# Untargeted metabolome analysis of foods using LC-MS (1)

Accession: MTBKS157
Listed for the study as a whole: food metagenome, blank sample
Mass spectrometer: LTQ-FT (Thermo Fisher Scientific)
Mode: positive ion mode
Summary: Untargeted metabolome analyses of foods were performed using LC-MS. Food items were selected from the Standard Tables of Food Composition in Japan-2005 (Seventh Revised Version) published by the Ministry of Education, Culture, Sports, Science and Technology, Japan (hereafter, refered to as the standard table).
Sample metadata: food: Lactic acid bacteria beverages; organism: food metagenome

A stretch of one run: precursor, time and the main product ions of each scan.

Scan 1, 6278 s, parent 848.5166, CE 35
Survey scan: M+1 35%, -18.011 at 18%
299.1581 5
375.3771 5
391.0646 5
407.2366 2
408.2368 2
480.4478 7
722.8749 3
727.3162 6
781.4432 8
817.7734 7
829.9103 3
831.2388 100
831.8663 2

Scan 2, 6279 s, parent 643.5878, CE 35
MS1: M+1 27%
225.1864 30
268.1550 30
372.2334 74
374.7070 29
433.2219 36
445.2438 46
477.3317 46
576.7117 57
593.7308 47
607.0897 54
607.9560 39
611.5714 100
612.5784 91
626.6650 64

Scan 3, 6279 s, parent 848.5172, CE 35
311.3871 21
327.1375 21
381.4328 20
658.6781 21
681.1937 16
727.4819 19
770.7223 17
781.6383 19
798.5157 30
803.5031 20
813.1243 20
829.4929 43
830.8044 74
831.4273 100

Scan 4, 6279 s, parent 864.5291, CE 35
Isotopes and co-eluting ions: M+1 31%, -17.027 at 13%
355.1826 8
371.3675 5
440.9903 5
478.9767 7
520.9901 7
567.1572 6
653.0894 6
741.8036 5
743.3760 59
778.6498 7
796.5919 13
814.4733 11
846.9459 31
847.5598 100

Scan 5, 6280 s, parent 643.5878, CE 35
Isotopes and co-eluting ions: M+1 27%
209.0967 37
264.1812 33
297.3342 20
355.0892 41
375.3721 24
403.2703 38
445.1574 44
508.4081 27
523.2813 91
577.3383 53
612.8488 42
613.4584 37
626.4438 60
627.2043 100

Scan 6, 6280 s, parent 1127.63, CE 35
583.9618 70
612.1547 18
634.7709 36
782.9990 38
789.6046 61
807.0367 27
1078.0414 100

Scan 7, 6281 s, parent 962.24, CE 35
465.0504 29
661.2015 34
716.9037 100
943.8476 63

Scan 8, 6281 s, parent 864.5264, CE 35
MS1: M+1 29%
328.8873 9
373.1985 7
383.2605 5
461.4726 6
476.9985 6
589.9081 10
645.4528 6
728.1989 6
743.0222 17
743.7201 12
763.8510 6
783.6792 7
845.8260 9
847.1991 100

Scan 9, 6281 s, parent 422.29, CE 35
172.8647 9
215.2098 9
225.1947 10
265.2796 17
319.2016 18
337.2943 43
341.2191 9
354.7394 25
357.2386 9
373.0812 20
387.4757 15
391.1803 100
404.3071 40
405.2155 21

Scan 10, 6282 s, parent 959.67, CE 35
389.0092 27
487.3274 51
521.7635 69
641.3611 48
729.2605 94
785.4950 27
813.6402 20
899.2586 71
911.0339 70
927.9534 22
931.1275 61
941.0944 100

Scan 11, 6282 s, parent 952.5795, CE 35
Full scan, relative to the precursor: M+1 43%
549.1109 24
693.5485 32
697.6558 16
699.4338 13
724.6730 16
730.4952 18
831.2293 74
835.2239 18
841.4771 18
854.4138 25
908.9833 23
916.0756 19
934.1506 26
935.5806 100

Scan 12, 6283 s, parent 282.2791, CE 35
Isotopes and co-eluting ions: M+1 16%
108.9886 3
123.1027 2
135.1597 6
149.0311 5
151.0007 3
163.1793 4
177.0899 3
184.1640 3
191.1160 3
198.1869 3
226.1053 3
247.1972 63
251.1761 5
265.2509 100
